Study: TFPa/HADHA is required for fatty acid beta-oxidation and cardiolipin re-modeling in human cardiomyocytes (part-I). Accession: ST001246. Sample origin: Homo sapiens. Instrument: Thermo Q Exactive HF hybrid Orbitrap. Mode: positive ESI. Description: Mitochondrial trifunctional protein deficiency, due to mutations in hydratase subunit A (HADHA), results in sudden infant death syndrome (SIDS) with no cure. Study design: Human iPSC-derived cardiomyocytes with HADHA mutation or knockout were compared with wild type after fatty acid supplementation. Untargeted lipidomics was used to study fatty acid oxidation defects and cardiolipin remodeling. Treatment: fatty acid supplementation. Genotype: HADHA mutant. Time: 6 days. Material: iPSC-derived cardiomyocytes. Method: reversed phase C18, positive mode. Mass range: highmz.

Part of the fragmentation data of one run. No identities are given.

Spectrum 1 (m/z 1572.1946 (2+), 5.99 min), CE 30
strong (>30%): 146.982 784.583 810.596 1572.191 86.096 184.073 627.531 751.533
medium (5-30%): 725.507 601.513 605.546 304.231 304.189 579.530

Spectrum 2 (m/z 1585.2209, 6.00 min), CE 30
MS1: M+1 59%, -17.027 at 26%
strong (>30%): 184.073
medium (5-30%): 86.096 789.619 788.614 125.000 185.077
weak (<5%): 1585.229 146.982 796.626 797.628 810.597

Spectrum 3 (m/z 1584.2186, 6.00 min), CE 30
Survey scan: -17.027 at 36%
strong (>30%): 184.073
medium (5-30%): 788.617 86.096 796.622
weak (<5%): 125.000 1584.211 146.982 810.601

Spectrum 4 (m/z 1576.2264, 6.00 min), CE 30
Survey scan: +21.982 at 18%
strong (>30%): 184.073
medium (5-30%): 86.096 788.616 125.000
weak (<5%): 1576.224

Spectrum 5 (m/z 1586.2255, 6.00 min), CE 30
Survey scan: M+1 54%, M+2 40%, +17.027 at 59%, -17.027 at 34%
strong (>30%): 184.073
medium (5-30%): 86.096 185.077 789.619 1586.238 146.982 125.000 788.614 810.591
weak (<5%): 790.620 797.616 304.194

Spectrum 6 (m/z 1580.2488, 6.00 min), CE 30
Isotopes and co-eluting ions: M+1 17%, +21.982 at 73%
strong (>30%): 184.073
medium (5-30%): 185.077 86.096 186.078 125.000
weak (<5%): 790.624 789.622 791.627 146.982 810.602 87.100

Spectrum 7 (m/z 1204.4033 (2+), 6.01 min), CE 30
strong (>30%): 810.598 146.982 627.532 811.601 751.524 86.096
medium (5-30%): 605.550 628.535 752.528 1599.206 1598.216 606.553
weak (<5%): 812.597 95.085

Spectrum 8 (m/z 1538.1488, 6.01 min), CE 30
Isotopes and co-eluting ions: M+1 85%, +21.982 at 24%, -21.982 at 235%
strong (>30%): 810.599 146.982 627.534
medium (5-30%): 751.524 86.096 184.073 605.552 304.189 304.229 713.448
weak (<5%): 371.681 217.053 85.531 363.781

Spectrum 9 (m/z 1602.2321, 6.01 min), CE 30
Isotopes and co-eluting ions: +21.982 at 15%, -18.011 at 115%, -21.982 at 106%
strong (>30%): 184.073
medium (5-30%): 86.096 788.617 814.632 1602.244 125.000
weak (<5%): 146.982 185.077 812.606 198.089 811.601

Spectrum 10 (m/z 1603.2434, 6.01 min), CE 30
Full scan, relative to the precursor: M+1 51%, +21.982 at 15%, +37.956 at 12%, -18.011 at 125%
strong (>30%): 184.073
medium (5-30%): 86.096 1603.233 185.077 814.632 125.000 815.634 788.620
weak (<5%): 789.618 198.089 146.982 104.107 304.201

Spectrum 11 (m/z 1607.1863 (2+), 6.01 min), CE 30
strong (>30%): 184.073 146.982 86.096
medium (5-30%): 810.596 811.601 627.532 304.191 304.227 752.528 628.533 789.612 751.529 605.545
weak (<5%): 788.607

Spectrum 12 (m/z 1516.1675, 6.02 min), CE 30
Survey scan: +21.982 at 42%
strong (>30%): 184.073
medium (5-30%): 788.614 86.097
weak (<5%): 125.000 304.197

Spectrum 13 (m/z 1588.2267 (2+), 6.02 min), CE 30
strong (>30%): 184.073 86.096 504.344
medium (5-30%): 198.089 810.603 506.364 146.982 304.223 185.077 505.346 605.545 1194.414 71.073 713.434

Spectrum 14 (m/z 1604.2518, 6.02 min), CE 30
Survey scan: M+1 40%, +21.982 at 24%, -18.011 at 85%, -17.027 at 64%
strong (>30%): 184.073
medium (5-30%): 86.096 185.077 1604.241 125.000 789.618
weak (<5%): 815.634 790.624 198.089 304.207 814.627 788.610 816.635 104.107

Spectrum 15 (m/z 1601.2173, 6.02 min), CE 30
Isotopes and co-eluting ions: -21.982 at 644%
strong (>30%): 184.073
medium (5-30%): 146.982 86.096 812.600 811.602 1601.226 185.077 810.600 628.534 813.608 629.538 125.000 627.526 752.529

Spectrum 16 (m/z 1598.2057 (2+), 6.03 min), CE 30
strong (>30%): 810.598 146.982 627.532 751.524 1598.205
medium (5-30%): 86.096 605.549 198.089
weak (<5%): 802.633 71.073 184.073 95.085 467.254 90.062

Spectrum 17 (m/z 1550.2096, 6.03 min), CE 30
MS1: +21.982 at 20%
strong (>30%): 184.073
medium (5-30%): 1550.195 86.097 788.614 762.599 125.000
weak (<5%): 304.223

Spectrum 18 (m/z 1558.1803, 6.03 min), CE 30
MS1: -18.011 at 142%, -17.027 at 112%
strong (>30%): 184.073
medium (5-30%): 788.618 789.622 86.096 185.077 125.000
weak (<5%): 304.219

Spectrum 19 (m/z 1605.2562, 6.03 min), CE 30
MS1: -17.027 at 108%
strong (>30%): 184.073
medium (5-30%): 86.096 185.077 125.000 1605.234 186.078
weak (<5%): 146.982 304.221 815.637

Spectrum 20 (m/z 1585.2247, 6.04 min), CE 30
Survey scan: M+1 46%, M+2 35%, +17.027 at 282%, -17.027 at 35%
strong (>30%): 184.073
medium (5-30%): 86.096 789.619 788.616 185.076 125.000
weak (<5%): 1585.238 797.623 796.615 146.982

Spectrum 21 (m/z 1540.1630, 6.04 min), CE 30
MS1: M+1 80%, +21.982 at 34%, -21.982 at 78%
strong (>30%): 184.073
medium (5-30%): 629.550 788.617 146.982 811.599 304.219 86.096 810.595
weak (<5%): 713.175 341.305 812.599 125.000 922.222 491.116

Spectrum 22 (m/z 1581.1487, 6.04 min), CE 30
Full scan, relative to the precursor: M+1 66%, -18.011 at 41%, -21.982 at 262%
strong (>30%): 184.073 146.982 810.598 811.598 86.097
medium (5-30%): 185.077 627.530 751.526 628.537 186.078 752.524 304.201 606.552 125.000

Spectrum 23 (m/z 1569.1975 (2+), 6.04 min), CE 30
strong (>30%): 184.073
medium (5-30%): 810.590 788.617 789.615 146.982 304.227 86.096 627.531 185.077 811.601
weak (<5%): 2924.477 1459.543 613.760 72.042

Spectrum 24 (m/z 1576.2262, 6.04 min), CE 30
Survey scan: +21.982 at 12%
strong (>30%): 184.073
medium (5-30%): 788.616 86.096 1576.224 125.000

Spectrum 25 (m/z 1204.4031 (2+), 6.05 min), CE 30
strong (>30%): 810.598 146.982 811.603 627.531
medium (5-30%): 751.524 86.096 605.549 752.533 1599.213 628.537 1598.196 606.550
weak (<5%): 95.086 90.062

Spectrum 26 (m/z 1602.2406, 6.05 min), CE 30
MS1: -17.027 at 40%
strong (>30%): 184.073
medium (5-30%): 86.096 814.635 788.616 125.000
weak (<5%): 1602.234 146.982 810.599

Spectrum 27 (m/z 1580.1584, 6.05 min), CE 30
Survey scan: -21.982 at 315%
strong (>30%): 184.073 810.597 146.982
medium (5-30%): 86.096 185.077 627.532 751.524 605.548 790.621 186.078 789.622 791.626 125.000
weak (<5%): 95.085

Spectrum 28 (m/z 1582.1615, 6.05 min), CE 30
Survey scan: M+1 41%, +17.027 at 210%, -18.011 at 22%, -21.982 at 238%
strong (>30%): 146.982 811.599 184.073 810.597 812.607 86.097 628.539
medium (5-30%): 752.523 627.526 304.203 751.519 753.535 606.547 629.540

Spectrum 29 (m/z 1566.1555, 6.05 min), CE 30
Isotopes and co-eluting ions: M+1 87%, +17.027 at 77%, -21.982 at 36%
strong (>30%): 655.565 629.549 184.073
medium (5-30%): 341.305 95.085 304.198 81.070 788.617
weak (<5%): 79.054 71.086 990.727 304.232 86.096 91.054

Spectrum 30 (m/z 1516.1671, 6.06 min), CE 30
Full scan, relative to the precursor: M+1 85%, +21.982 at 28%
strong (>30%): 184.073
medium (5-30%): 788.614 304.204 86.096
weak (<5%): 713.485 1462.504

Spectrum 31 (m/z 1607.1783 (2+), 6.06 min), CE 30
strong (>30%): 184.073 146.982 811.599 810.601 837.620 836.613 86.096
medium (5-30%): 304.196 653.543 815.530 627.533 814.534 752.533 751.526

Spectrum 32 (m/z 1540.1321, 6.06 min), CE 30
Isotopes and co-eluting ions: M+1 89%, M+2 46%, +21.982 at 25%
strong (>30%): 629.550 341.305
medium (5-30%): 184.073 95.085 81.070 93.070 71.086 109.101
weak (<5%): 121.101 107.086 85.101 79.054 770.569 205.195

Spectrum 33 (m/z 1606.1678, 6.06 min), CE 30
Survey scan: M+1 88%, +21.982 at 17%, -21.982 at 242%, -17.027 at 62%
strong (>30%): 184.073 146.981 810.599 836.613 86.097
medium (5-30%): 627.529 814.530 304.217 777.538 653.546 185.077 605.555 711.110
weak (<5%): 81.070

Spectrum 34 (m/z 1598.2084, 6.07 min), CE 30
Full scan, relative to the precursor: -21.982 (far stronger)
strong (>30%): 810.597 146.982 627.531 86.096
medium (5-30%): 751.521 184.073 1598.217 304.211 605.547 713.077
weak (<5%): 198.088 1204.439 473.383 117.527

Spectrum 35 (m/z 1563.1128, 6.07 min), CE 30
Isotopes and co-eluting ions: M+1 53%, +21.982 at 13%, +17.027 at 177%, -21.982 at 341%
strong (>30%): 792.552 793.554 164.008 651.532 652.538 120.966
medium (5-30%): 184.074 749.500 750.511 304.218 341.304 630.551 629.553 81.070

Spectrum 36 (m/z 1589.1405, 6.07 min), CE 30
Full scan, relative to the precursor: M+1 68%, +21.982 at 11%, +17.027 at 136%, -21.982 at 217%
strong (>30%): 184.073 629.551 630.549 818.565 819.567 164.008 120.966 341.305
medium (5-30%): 304.194 793.554 792.548 95.085 304.234 713.281

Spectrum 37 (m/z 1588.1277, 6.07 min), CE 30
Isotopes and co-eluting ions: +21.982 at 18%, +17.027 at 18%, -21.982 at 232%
strong (>30%): 184.074 629.550 818.561 792.552
medium (5-30%): 164.009 677.548 341.305 185.077 651.529 120.966 86.096 304.219 775.520
weak (<5%): 711.054

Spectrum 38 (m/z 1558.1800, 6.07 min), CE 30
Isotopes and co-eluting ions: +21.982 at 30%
strong (>30%): 184.073
medium (5-30%): 788.616 789.620 86.096 185.077
weak (<5%): 125.000

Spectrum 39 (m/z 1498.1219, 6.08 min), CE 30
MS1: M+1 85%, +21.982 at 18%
strong (>30%): 629.554 630.550 304.214 339.289
medium (5-30%): 95.085 341.304 233.103

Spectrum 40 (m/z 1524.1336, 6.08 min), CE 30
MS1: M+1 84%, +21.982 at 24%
strong (>30%): 629.548 304.192
medium (5-30%): 304.235 713.160 655.561 81.070 391.319 341.304 312.054 283.253 84.957 189.703 84.088 79.516

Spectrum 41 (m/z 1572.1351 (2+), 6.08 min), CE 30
strong (>30%): 184.073 304.206 814.522
medium (5-30%): 788.612 711.106 2284.925 792.545 815.530 2691.466 239.995 1140.098 395.633 453.840 567.795

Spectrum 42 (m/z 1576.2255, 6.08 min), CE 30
strong (>30%): 184.073
medium (5-30%): 788.616 86.096 1576.224 125.000

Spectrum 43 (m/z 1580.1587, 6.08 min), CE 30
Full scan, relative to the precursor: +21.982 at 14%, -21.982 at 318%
strong (>30%): 146.982 811.604 810.600 184.073 86.096
medium (5-30%): 627.533 628.537 752.518 751.524 304.200 605.547 606.549
weak (<5%): 81.070 95.085

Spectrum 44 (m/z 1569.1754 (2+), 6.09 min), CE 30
strong (>30%): 184.073
medium (5-30%): 304.214 798.630 657.571 656.568 630.550 655.566 86.096 799.639 713.361 629.548
weak (<5%): 341.304 631.544 92.323

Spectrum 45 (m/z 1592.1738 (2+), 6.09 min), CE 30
strong (>30%): 184.074 655.558 304.204 822.626
medium (5-30%): 681.588 78.791 1969.094 176.368 2583.995 112.795 287.014 476.656 86.097 139.044

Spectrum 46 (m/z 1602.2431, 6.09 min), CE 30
strong (>30%): 184.073
medium (5-30%): 304.211 146.981 86.096 185.076
weak (<5%): 815.641 789.618 714.415 125.000 627.529 788.618 811.595 810.593 814.629

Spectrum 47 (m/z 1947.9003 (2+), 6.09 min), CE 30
strong (>30%): 792.549 651.533 793.553 184.074 814.526
medium (5-30%): 164.008 629.547 652.531 120.966 304.204 749.503 815.531 341.304 630.554

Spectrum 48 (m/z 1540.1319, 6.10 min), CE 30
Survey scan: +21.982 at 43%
strong (>30%): 629.550
medium (5-30%): 341.305 95.085 81.070
weak (<5%): 93.070 770.570 71.086 85.101 109.101 107.085 332.295 205.195 304.210 83.085

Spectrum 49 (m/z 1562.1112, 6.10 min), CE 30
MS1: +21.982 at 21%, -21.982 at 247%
strong (>30%): 792.551 651.531
medium (5-30%): 164.008 120.966 749.506 184.073 341.303 629.548 304.210
weak (<5%): 88.058 95.085

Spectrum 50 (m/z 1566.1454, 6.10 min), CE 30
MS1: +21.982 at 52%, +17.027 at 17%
strong (>30%): 655.567 629.552
medium (5-30%): 341.304 304.209 184.073 95.086 81.070 79.054 1411.008 93.070 509.814
weak (<5%): 120.966 793.564 814.534

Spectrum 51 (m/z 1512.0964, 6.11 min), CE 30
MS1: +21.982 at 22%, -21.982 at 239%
strong (>30%): 792.554 164.008 651.529 742.534 120.966
medium (5-30%): 304.225 579.531 601.514 713.390 629.543 749.506 85.101 1029.056 95.910

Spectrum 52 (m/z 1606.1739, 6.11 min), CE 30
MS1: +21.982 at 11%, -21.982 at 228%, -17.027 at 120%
strong (>30%): 814.531 836.615 146.982 653.547
medium (5-30%): 465.237 777.537 184.073 530.262 304.219 810.597 167.980 86.097 631.563 351.224

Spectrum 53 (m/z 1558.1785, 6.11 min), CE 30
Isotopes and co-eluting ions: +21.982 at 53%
strong (>30%): 184.073
medium (5-30%): 788.617 86.096 304.223
weak (<5%): 125.000 713.264

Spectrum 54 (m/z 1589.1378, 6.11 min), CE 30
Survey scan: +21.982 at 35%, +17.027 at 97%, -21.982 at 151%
strong (>30%): 120.967 304.222 629.552 630.550 184.074 235.555 164.008 819.561 818.566
medium (5-30%): 566.204 651.522 265.894 233.427 113.038

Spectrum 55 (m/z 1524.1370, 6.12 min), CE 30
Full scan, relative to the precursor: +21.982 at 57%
strong (>30%): 629.547 391.321 304.193
medium (5-30%): 304.234 341.304 1157.364 1137.090 231.796 361.994 123.684

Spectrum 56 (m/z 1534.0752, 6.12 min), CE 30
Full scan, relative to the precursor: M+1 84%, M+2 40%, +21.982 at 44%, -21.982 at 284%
strong (>30%): 814.522 764.517 184.074
medium (5-30%): 167.980 304.198 465.238 763.579
weak (<5%): 88.900 86.096 1211.898 949.502 202.004

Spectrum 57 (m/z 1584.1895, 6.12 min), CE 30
strong (>30%): 814.524 184.073
medium (5-30%): 304.211 465.237 167.980 530.256
weak (<5%): 713.241 192.927 261.725 366.491 313.274 125.000 159.575 85.749

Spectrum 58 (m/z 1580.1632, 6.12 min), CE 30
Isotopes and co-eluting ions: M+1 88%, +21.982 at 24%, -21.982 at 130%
strong (>30%): 810.597 146.981 304.223
medium (5-30%): 751.523 86.096 627.528 304.185 184.074 605.548 236.904 711.535 397.957 72.455 351.750

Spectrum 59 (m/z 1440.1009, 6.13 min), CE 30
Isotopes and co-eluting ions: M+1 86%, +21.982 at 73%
strong (>30%): 579.535
medium (5-30%): 304.222
weak (<5%): 95.085 253.253 71.085 109.101 83.086 101.027 719.423 240.995 142.087 424.224 105.890

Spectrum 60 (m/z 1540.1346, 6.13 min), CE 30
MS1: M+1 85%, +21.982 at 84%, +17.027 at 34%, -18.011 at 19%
strong (>30%): 629.550 341.304
medium (5-30%): 304.226 1540.120 121.811 1136.957 820.616 489.889 70.624 416.735 130.648 123.237

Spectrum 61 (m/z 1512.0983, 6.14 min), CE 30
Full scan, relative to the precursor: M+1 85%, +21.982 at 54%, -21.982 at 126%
strong (>30%): 792.546 742.534 651.533 164.008 304.221
medium (5-30%): 120.966 765.525 325.288 1455.264 135.668 78.122 1317.358 254.205 109.902

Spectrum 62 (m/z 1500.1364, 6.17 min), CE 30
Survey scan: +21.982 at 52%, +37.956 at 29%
strong (>30%): 605.550 391.322
medium (5-30%): 304.211 364.259 95.085 81.070 97.101 83.085 710.765 613.545
weak (<5%): 109.101 1246.747 230.850 266.283

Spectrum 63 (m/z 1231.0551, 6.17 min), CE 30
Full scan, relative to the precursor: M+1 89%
strong (>30%): 665.511 588.534
medium (5-30%): 304.193 304.234 399.679 137.039 204.924 428.289 390.385 115.115

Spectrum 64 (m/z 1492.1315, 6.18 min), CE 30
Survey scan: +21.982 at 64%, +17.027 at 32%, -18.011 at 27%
strong (>30%): 605.550
medium (5-30%): 95.085
weak (<5%): 81.070 83.085 71.085 746.564 265.251 85.101 304.194

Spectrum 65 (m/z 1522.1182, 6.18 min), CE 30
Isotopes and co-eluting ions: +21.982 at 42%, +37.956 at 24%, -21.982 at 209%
strong (>30%): 768.549 776.555 164.008 120.966 627.533
medium (5-30%): 605.551 733.509 725.503 304.232 304.191 710.982 637.033 95.085 699.774

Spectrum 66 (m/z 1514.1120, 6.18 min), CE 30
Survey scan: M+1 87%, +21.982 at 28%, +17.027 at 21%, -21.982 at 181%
strong (>30%): 768.551 164.008 120.966
medium (5-30%): 627.532 605.551 725.504 304.203
weak (<5%): 768.398 712.521 85.391 184.073 1322.792 784.730 1057.962

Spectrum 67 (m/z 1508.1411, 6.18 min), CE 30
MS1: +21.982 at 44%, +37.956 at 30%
strong (>30%): 391.321 364.260
medium (5-30%): 363.290 184.073 95.085 81.070 613.551 93.070 754.579 304.193 304.233 266.284 107.086 83.085

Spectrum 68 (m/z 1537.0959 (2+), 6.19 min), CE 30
strong (>30%): 790.533 791.537
medium (5-30%): 184.074 304.192 167.979 790.377 304.233 506.255 441.241
weak (<5%): 1970.526 124.772 539.657 748.481 230.153

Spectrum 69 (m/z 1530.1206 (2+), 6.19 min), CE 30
strong (>30%): 776.558
medium (5-30%): 164.008 733.511 790.530 304.212 120.966 605.546 711.037 493.272 713.243 1422.568 791.539 1665.329 265.123

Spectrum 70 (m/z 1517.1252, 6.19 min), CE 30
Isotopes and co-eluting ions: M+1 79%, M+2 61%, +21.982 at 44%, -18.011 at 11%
strong (>30%): 164.008 770.563 769.556 606.555 304.214 120.966 605.548 629.548 630.553
medium (5-30%): 768.557 712.489 163.278 201.867 201.565

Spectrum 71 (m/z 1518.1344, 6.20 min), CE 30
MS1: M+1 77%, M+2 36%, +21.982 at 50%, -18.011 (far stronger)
strong (>30%): 605.550 631.567 304.217
medium (5-30%): 164.009 768.552 630.551 606.549 120.966 517.128 95.086 81.070 141.638 89.505 270.235

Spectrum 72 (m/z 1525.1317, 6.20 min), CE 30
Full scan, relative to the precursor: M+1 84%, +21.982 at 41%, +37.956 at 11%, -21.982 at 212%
strong (>30%): 164.009 120.966 304.221 629.543 769.552 790.536 770.556 777.549 630.549
medium (5-30%): 1078.861 1475.045 628.552 606.548 81.070

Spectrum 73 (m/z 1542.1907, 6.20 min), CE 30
strong (>30%): 184.073
medium (5-30%): 164.008 304.189 304.229 120.966 788.614 86.096
weak (<5%): 605.554 714.295 655.560 790.540 1083.790 100.520 382.733

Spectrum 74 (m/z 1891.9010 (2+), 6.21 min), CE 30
strong (>30%): 768.551 605.548 164.008 120.966 769.558 790.528
medium (5-30%): 776.552 627.533 725.504 304.218 606.550 791.529 628.530 95.085

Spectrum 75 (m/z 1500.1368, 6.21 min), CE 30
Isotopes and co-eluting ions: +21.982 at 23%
strong (>30%): 605.550 391.321
medium (5-30%): 364.261 95.086 81.070 109.101 97.101 613.554 83.086
weak (<5%): 121.101 363.291 93.070 71.086 135.117

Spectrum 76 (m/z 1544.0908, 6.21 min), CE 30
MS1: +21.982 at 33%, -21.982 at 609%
strong (>30%): 790.533 798.535 184.074
medium (5-30%): 167.980 304.192 506.263
weak (<5%): 441.237 631.559 630.261 354.685 1193.668 87.512 605.553 144.816

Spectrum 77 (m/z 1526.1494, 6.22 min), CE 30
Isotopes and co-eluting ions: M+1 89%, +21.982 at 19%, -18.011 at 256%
strong (>30%): 631.565 391.321 605.548
medium (5-30%): 81.070 95.085 390.277 304.228 364.260 83.086 164.008 304.188 712.687 93.070 613.558

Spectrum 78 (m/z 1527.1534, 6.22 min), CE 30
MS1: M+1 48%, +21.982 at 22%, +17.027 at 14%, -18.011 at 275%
strong (>30%): 631.564 391.322 605.553 632.566 95.086 606.550 392.325 304.206 81.070
medium (5-30%): 184.073 83.085 135.117 79.054 390.276

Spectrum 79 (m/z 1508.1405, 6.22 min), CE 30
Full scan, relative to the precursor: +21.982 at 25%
strong (>30%): 391.320 364.261
medium (5-30%): 95.085 613.552 81.070 754.567 93.070 266.285 121.101 107.086 79.054 83.085 109.101
weak (<5%): 304.193

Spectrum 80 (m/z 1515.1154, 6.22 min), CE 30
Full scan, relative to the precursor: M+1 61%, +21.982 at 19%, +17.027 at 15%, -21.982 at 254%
strong (>30%): 768.551 769.555 164.008 120.966
medium (5-30%): 627.530 628.537 606.551 605.549 725.510 726.511 184.074 304.229
weak (<5%): 81.070 95.086

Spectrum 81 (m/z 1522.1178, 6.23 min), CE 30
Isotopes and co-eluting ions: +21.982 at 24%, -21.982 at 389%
strong (>30%): 768.552 776.557 164.008 120.966 627.533 733.516
medium (5-30%): 605.546 725.503 304.212 635.539
weak (<5%): 145.998 81.070 493.269 1388.004

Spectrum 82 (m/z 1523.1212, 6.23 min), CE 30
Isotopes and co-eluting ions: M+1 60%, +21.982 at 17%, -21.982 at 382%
strong (>30%): 164.008 768.549 777.561 120.966 769.554 776.554
medium (5-30%): 605.550 628.536 627.531 725.509 733.510 606.552 304.226 734.515

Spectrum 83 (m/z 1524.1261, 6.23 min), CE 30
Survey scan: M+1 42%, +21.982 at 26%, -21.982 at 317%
strong (>30%): 164.009 769.558 120.966 777.557 768.547 778.559 776.546 770.555 304.228
medium (5-30%): 734.510 628.527 629.546 304.187 711.069

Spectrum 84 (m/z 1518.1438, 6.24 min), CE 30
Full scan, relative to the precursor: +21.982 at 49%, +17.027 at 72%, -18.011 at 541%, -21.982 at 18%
strong (>30%): 631.566 605.549
medium (5-30%): 95.085 304.226 81.070 712.557 109.102 83.086 184.073 97.101 164.009
weak (<5%): 266.808 120.966 265.253

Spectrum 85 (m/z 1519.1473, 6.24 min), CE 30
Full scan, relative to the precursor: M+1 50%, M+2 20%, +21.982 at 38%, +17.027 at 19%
strong (>30%): 631.566 605.550 606.551 632.570 184.073
medium (5-30%): 304.188 304.229 109.101 95.085 81.070 97.101 768.538 712.660 164.008

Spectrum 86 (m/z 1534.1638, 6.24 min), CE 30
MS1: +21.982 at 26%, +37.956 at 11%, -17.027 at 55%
strong (>30%): 391.321 184.073
medium (5-30%): 304.203 364.261 390.275 81.070 95.085 788.615 1385.680 120.966 1314.275 791.515 1154.823 89.089

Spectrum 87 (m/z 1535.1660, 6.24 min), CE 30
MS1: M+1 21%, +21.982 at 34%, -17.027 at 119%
strong (>30%): 391.322 184.074 392.324 390.276
medium (5-30%): 304.227 81.070 95.086 93.070 364.262 790.517 125.918 780.626 690.807 120.966

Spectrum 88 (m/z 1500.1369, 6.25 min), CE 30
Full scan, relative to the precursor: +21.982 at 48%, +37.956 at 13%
strong (>30%): 605.550 391.321
medium (5-30%): 364.261 81.070 95.086 184.074 109.101 304.208 83.086 121.101 613.552 93.070
weak (<5%): 363.289 279.269

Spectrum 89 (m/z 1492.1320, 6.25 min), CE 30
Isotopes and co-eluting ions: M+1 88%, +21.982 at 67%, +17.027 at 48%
strong (>30%): 605.550
medium (5-30%): 95.086 184.074
weak (<5%): 97.101 304.195 81.070 83.086 746.576

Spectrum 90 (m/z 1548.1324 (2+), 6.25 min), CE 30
strong (>30%): 164.008 802.571 768.553 304.206 120.966 794.566 776.552
medium (5-30%): 759.522 790.525 791.530 712.780 184.073 627.531 2981.597

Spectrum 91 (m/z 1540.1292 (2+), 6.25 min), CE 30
strong (>30%): 768.547 794.571 164.008 120.966 304.193 627.531 304.233
medium (5-30%): 653.546 184.073 631.566 690.253 74.127 756.118 116.546
